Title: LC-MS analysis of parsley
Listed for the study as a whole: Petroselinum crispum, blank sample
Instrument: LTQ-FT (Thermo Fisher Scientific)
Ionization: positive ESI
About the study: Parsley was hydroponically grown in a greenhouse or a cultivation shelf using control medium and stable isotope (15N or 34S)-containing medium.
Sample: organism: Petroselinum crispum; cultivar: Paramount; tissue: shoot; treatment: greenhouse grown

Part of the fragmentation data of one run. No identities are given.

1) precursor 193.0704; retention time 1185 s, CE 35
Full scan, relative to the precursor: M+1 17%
128.866;7 146.818;100 156.945;54 164.809;9 174.866;22

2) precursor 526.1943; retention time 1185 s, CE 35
182.080;100 184.028;71 191.930;20 287.835;14 343.307;19 350.125;14 352.013;63 363.932;15 374.113;10 379.012;14 391.941;8 395.080;18 433.253;10 507.680;34 509.161;12 517.282;5

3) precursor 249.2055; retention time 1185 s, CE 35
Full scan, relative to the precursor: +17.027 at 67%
100.931;8 115.070;23 116.947;14 172.945;100 174.957;7 189.113;6 203.009;5 231.090;22

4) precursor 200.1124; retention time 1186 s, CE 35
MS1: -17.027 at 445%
81.042;5 82.053;6 96.925;6 107.047;6 110.998;4 112.089;7 122.130;8 128.143;5 140.148;8 144.000;4 152.117;9 153.970;17 159.057;31 164.199;9 172.003;17 182.039;80 183.067;100 190.970;5

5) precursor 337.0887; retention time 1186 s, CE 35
173.065;6 175.061;10 208.048;25 211.216;5 217.129;6 225.121;23 241.304;6 247.033;15 249.126;7 249.743;6 250.906;7 261.110;15 266.226;5 273.099;8 276.992;20 278.017;13 287.076;31 290.350;8 290.983;64 292.779;16 295.729;11 301.194;59 301.987;22 305.158;10 307.187;12 309.283;9 319.010;100 320.083;8

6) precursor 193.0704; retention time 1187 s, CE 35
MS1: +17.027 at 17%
128.988;6 146.871;100 156.939;55 164.973;8 174.931;21

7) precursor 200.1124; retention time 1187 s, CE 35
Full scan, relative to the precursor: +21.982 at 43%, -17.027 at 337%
72.057;4 81.048;5 82.947;7 97.014;9 101.859;5 112.145;6 121.987;8 125.979;10 136.136;6 137.915;5 140.149;5 153.956;11 158.854;100 164.163;10 172.199;5 182.014;68 183.062;55

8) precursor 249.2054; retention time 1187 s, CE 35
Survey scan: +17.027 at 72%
101.082;5 114.887;30 116.931;16 173.037;100 174.993;8 189.107;5 203.042;5 231.056;26

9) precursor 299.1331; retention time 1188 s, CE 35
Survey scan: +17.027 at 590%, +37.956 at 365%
100.996;32 137.010;26 188.201;4 212.066;5 229.166;4 253.169;11 258.040;7 263.151;5 281.137;100 282.105;8 283.089;63

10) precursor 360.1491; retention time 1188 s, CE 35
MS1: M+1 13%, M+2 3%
126.850;9 180.084;11 197.983;11 272.123;5 288.736;14 306.978;25 314.105;6 324.299;41 324.977;100 340.203;7 341.425;11 342.323;40 343.037;72 350.747;5

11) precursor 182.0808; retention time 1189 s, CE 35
136.000;24 164.942;100

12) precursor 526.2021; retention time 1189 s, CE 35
165.094;47 182.105;100 183.052;8 184.048;20 244.069;4 285.133;13 305.338;11 350.327;9 351.909;17 363.991;9 375.825;5 390.236;6 391.968;12 393.983;13 409.984;11 422.208;9 490.101;7 508.025;41 509.052;6

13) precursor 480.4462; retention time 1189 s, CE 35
147.054;5 165.026;18 181.990;100

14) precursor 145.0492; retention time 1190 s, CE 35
98.940;25 126.902;100

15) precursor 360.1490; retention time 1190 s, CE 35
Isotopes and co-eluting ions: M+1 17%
126.976;4 163.106;6 198.144;7 259.230;6 288.965;20 324.082;14 324.886;96 341.377;9 342.826;100

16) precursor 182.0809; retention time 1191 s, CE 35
135.986;23 164.926;100

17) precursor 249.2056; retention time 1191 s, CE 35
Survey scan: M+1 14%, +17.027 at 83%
100.968;5 114.898;36 116.939;14 173.081;100 174.965;8 189.043;5 231.029;22

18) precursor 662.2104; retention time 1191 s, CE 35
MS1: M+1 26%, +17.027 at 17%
241.072;6 258.777;9 269.185;5 286.974;43 305.172;41 322.154;4 323.045;16 333.177;13 389.029;5 414.968;5 432.862;7 450.973;11 462.273;5 478.872;100 572.831;8 590.564;11 591.335;5 608.689;13 626.534;6

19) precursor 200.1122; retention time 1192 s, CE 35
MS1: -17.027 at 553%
81.933;6 84.076;7 98.057;5 108.114;4 122.146;10 139.980;6 152.096;9 154.026;15 158.991;31 164.110;11 172.110;10 182.080;86 183.039;100 191.093;6

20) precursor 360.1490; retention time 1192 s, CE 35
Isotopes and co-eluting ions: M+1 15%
162.848;9 180.046;14 272.108;6 276.705;8 288.893;17 306.259;7 307.001;14 323.922;12 324.866;100 342.011;24 342.892;76

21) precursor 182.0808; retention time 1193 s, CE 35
136.021;24 164.921;100

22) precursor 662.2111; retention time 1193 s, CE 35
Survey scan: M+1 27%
223.082;6 241.036;5 258.852;11 269.056;16 281.314;4 287.008;39 298.991;6 302.302;5 303.000;14 304.931;68 322.921;41 332.815;8 388.993;5 414.924;7 433.021;5 450.545;16 477.870;7 478.926;100 496.416;8 543.350;5 589.823;5 590.988;10 606.739;5 607.768;11 608.923;17 626.685;10

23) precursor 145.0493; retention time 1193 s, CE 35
99.034;26 126.907;100

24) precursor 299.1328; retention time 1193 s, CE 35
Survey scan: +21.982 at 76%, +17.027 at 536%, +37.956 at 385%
101.026;22 136.968;46 229.237;4 251.051;7 253.141;13 255.278;7 257.238;8 258.057;7 281.049;89 281.833;4 283.090;100

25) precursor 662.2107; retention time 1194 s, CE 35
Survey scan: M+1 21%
199.122;6 223.133;10 241.189;8 251.039;7 258.997;19 269.134;7 287.060;55 303.074;4 305.048;75 322.333;14 322.985;43 340.685;4 389.143;5 396.978;5 415.010;9 433.143;6 445.025;5 450.549;23 460.943;10 478.469;8 479.115;100 496.899;9 589.763;9 590.735;5 608.726;12 626.314;7

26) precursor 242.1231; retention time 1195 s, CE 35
128.038;7 129.934;6 169.936;6 177.916;5 183.115;30 196.075;38 197.000;12 200.830;6 206.237;13 207.069;10 224.010;100 225.078;14

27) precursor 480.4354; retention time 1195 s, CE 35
146.986;5 165.013;16 181.966;100

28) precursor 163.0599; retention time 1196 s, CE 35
88.981;11 99.051;6 102.966;14 107.017;46 116.874;100 121.034;14 127.019;11 134.948;20 145.028;49

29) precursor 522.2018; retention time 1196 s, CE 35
180.136;5 181.009;8 182.078;100 270.819;4 288.682;10 324.917;92 331.938;7 342.258;94 342.899;85 419.955;13 432.994;12 434.125;9 475.907;8 476.710;6 478.321;6 486.725;20 504.302;25 505.069;9

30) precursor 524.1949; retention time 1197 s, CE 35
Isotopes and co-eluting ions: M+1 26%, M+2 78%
165.023;16 182.077;100 343.995;5
